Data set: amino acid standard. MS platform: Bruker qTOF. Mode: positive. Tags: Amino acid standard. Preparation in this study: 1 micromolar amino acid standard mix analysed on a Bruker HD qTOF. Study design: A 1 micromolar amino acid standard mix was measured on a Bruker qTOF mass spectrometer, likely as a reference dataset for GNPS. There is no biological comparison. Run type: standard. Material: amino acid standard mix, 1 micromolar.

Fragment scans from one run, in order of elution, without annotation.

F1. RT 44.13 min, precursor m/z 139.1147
strong (>30%): 121.042 139.114
medium (5-30%): 121.103
weak (<5%): 105.071 122.045

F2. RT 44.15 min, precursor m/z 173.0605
strong (>30%): 109.104 114.093 139.114 141.017 144.950 155.109 158.966 162.962
medium (5-30%): 114.967 141.093

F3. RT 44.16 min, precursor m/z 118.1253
strong (>30%): 118.125
medium (5-30%): 100.114
weak (<5%): 100.077 101.120

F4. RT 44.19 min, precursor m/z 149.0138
strong (>30%): 103.056 105.035 116.073 131.052 132.104
medium (5-30%): 105.071 115.040 121.103 130.053 131.084

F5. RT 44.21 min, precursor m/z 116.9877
strong (>30%): 100.114
medium (5-30%): 100.080 115.056
weak (<5%): 98.076 99.042 100.046 100.994 101.060 101.861 104.956

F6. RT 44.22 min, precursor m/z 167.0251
strong (>30%): 111.022 116.988 134.999 153.010
medium (5-30%): 105.035 120.083 120.983 135.047 138.994 139.054

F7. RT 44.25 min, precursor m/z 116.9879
strong (>30%): 100.077 100.114
medium (5-30%): 99.045 115.055
weak (<5%): 100.993 101.032 101.060 102.997 106.965 106.997

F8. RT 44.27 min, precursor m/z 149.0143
strong (>30%): 105.036 116.072 131.051 132.104
medium (5-30%): 103.056 115.040 115.077 121.104 131.087 134.999

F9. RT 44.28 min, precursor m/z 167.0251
strong (>30%): 111.022 116.988 134.999 153.010
medium (5-30%): 105.035 120.083 120.983 135.046 138.994 139.029

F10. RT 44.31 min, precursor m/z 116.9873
strong (>30%): 100.078 100.114
medium (5-30%): 101.063 115.057
weak (<5%): 83.988 98.071 99.053 99.080 104.959 114.084

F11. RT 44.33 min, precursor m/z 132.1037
strong (>30%): 114.093 115.077 116.073
medium (5-30%): 105.072 114.058 115.041 115.056 132.105
weak (<5%): 101.061 103.056

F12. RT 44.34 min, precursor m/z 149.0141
strong (>30%): 105.035 116.072 131.052 132.104
medium (5-30%): 103.057 105.071 121.031 121.104 130.089 131.087

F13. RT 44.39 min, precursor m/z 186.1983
strong (>30%): 107.088 109.103 123.119 133.103 141.016 151.114 172.979
medium (5-30%): 105.072 111.082 158.963

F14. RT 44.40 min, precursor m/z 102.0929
strong (>30%): 102.093 102.130
medium (5-30%): 101.081
weak (<5%): 101.060

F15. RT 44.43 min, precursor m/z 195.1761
strong (>30%): 167.975
medium (5-30%): 105.937 121.103 123.948 136.956 149.015 149.965 167.026 177.167 181.991

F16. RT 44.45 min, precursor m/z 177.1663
strong (>30%): 121.103 129.057 149.025 163.048 167.027 177.167
medium (5-30%): 111.046 115.078 159.082 161.085

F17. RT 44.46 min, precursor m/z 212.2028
strong (>30%): 121.103 177.167 195.125
medium (5-30%): 107.088 109.103 133.088 135.119 137.135 167.025 195.020

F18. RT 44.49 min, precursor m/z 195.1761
strong (>30%): 167.975 177.167
medium (5-30%): 105.937 121.103 123.948 136.956 149.015 149.964 167.026 181.991

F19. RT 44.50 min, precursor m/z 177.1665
strong (>30%): 107.087 121.103 129.057 149.025 163.048 167.026 177.167
medium (5-30%): 111.046 115.077 143.073

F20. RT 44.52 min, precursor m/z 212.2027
strong (>30%): 121.103 133.089 177.167 195.126
medium (5-30%): 107.087 109.103 135.119 137.135 167.025 195.020

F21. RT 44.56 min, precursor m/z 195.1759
strong (>30%): 167.975
medium (5-30%): 105.937 121.103 123.947 136.955 149.015 149.964 167.026 177.167 181.991

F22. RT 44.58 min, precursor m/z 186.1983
strong (>30%): 107.087 109.103 123.119 133.103 141.016 151.114 172.979
medium (5-30%): 109.067 154.968 158.964

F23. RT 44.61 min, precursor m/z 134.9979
strong (>30%): 107.051 107.087 109.012
medium (5-30%): 102.093 116.073 116.987 117.075 121.090 133.030 135.001

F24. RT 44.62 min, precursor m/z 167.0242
strong (>30%): 111.022 134.999 153.010
medium (5-30%): 105.036 116.988 120.083 120.983 135.046 138.994 139.054

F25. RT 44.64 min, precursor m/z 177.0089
strong (>30%): 107.088 121.103 149.025 163.048 167.026
medium (5-30%): 111.046 115.077 129.058 135.119 159.082

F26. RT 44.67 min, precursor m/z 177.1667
strong (>30%): 107.088 121.104 129.057 149.025 163.048 167.026 177.167
medium (5-30%): 111.047 115.077 143.073

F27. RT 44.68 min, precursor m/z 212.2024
strong (>30%): 121.103 177.167 195.125
medium (5-30%): 107.087 109.103 133.088 135.119 137.135 167.025 195.020

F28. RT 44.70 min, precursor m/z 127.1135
strong (>30%): 109.103
medium (5-30%): 109.031 109.075 127.115
weak (<5%): 107.089 110.066 110.107 111.048 114.027

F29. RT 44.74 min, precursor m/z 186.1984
strong (>30%): 107.087 109.103 123.119 133.103 141.016 151.114 172.979
medium (5-30%): 105.072 154.967 158.962

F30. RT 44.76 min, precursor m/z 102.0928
strong (>30%): 102.093 102.129
medium (5-30%): 101.081
weak (<5%): 102.053

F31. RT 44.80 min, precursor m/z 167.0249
strong (>30%): 111.022 153.010
medium (5-30%): 105.036 116.988 120.083 120.983 134.999 138.994 139.054
weak (<5%): 135.046

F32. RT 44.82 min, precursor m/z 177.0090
strong (>30%): 121.103 149.025 163.048 167.027
medium (5-30%): 107.087 129.057 131.088 159.082 161.086 162.962

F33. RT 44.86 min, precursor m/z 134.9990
strong (>30%): 107.050 109.012 116.072
medium (5-30%): 103.040 105.071 107.086 116.987 117.071 133.031 134.999

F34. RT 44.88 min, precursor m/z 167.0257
strong (>30%): 111.023 134.999 153.010
medium (5-30%): 105.036 116.988 120.083 120.983 138.994 139.054
weak (<5%): 121.086

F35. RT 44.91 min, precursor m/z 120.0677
strong (>30%): 101.117 102.056 102.093 103.059 105.070 117.071
medium (5-30%): 102.116 103.039 113.039 116.066

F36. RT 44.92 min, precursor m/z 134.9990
strong (>30%): 107.051 107.088 109.013
medium (5-30%): 102.094 103.041 105.072 116.073 117.074 133.030 134.999

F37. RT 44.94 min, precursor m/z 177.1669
strong (>30%): 111.046 115.077 121.103 129.058 143.073 149.023 159.082 161.086 163.048 167.026

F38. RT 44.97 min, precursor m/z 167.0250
strong (>30%): 111.022 116.988 134.999 138.993 153.010
medium (5-30%): 105.036 120.083 120.983 139.029 139.053

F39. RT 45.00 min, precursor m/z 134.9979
strong (>30%): 107.051 107.088 109.013
medium (5-30%): 103.042 105.071 108.083 116.072 117.075 133.030 134.998

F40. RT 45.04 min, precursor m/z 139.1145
strong (>30%): 121.042 139.114
medium (5-30%): 121.103 122.045
weak (<5%): 105.072

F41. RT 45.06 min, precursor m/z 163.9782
strong (>30%): 101.010 119.021 121.067 122.098 129.057 137.032 145.068 147.046 147.078 150.971

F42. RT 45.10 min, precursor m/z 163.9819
strong (>30%): 101.010 105.035 119.021 120.105 122.099 129.057 137.032 147.046 150.972
medium (5-30%): 153.970

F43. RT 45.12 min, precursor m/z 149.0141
strong (>30%): 105.035 116.073 131.052 132.104
medium (5-30%): 103.055 115.042 121.103 130.052 131.088 135.000

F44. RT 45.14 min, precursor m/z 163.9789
strong (>30%): 101.010 105.035 119.021 122.098 129.057 137.032 145.067 147.079 150.972
medium (5-30%): 117.073

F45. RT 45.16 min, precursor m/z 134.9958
strong (>30%): 121.042
medium (5-30%): 109.012 114.093 116.072 121.102 133.068
weak (<5%): 105.071 107.051 109.067 115.077

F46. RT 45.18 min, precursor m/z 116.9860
strong (>30%): 100.077 100.113
medium (5-30%): 99.044 115.055
weak (<5%): 88.083 98.104 99.080 100.994 101.928 114.092

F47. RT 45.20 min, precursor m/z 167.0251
strong (>30%): 111.023 116.988 134.999 153.010
medium (5-30%): 105.035 120.083 120.983 138.994 139.029 139.053

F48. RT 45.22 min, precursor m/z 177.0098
strong (>30%): 149.024 161.085 163.048 167.026
medium (5-30%): 111.046 115.078 121.104 129.057 143.073 159.082

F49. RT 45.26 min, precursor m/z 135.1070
strong (>30%): 107.051 109.012
medium (5-30%): 103.041 105.071 107.087 116.073 116.989 117.074 121.090 133.031

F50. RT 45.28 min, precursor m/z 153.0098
strong (>30%): 116.988 134.999 138.994 153.010
medium (5-30%): 109.103 120.983 121.041 135.047 135.104 139.029

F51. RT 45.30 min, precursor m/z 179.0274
strong (>30%): 105.035 119.087 161.097 163.079 165.010 179.027
medium (5-30%): 115.077 151.030 161.032 161.062

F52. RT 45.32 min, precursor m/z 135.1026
strong (>30%): 107.051 109.013
medium (5-30%): 103.040 105.072 107.087 116.073 116.988 117.077 118.067 133.030

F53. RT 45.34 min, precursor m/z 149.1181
strong (>30%): 116.073 131.051 132.104
medium (5-30%): 103.056 105.037 114.093 115.041 121.104 133.067 134.999

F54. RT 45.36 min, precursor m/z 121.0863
strong (>30%): 105.071 106.067 107.074
medium (5-30%): 102.057 102.092 103.055 103.077 104.053 105.036
weak (<5%): 119.088

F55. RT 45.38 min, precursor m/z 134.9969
strong (>30%): 121.042
medium (5-30%): 105.072 109.012 114.093 115.077 116.073 121.102 133.067
weak (<5%): 107.051 109.066

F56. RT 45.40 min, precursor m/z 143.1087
strong (>30%): 107.088 125.098 143.109
medium (5-30%): 109.103 111.056 116.073 124.061 125.038 125.064 127.077

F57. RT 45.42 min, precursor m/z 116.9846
strong (>30%): 100.114
medium (5-30%): 99.046 100.077 115.057
weak (<5%): 98.072 99.067 100.995 101.064 114.093

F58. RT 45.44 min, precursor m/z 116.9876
strong (>30%): 100.114
medium (5-30%): 99.045 100.078 115.057
weak (<5%): 98.006 98.980 100.980 101.060 101.122

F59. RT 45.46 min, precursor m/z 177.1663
strong (>30%): 115.078 121.103 129.057 149.025 161.083 163.048 167.026 177.167
medium (5-30%): 111.046 143.073

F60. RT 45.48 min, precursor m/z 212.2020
strong (>30%): 121.103 177.167 195.125
medium (5-30%): 107.087 109.103 133.088 135.120 137.135 167.025 195.020
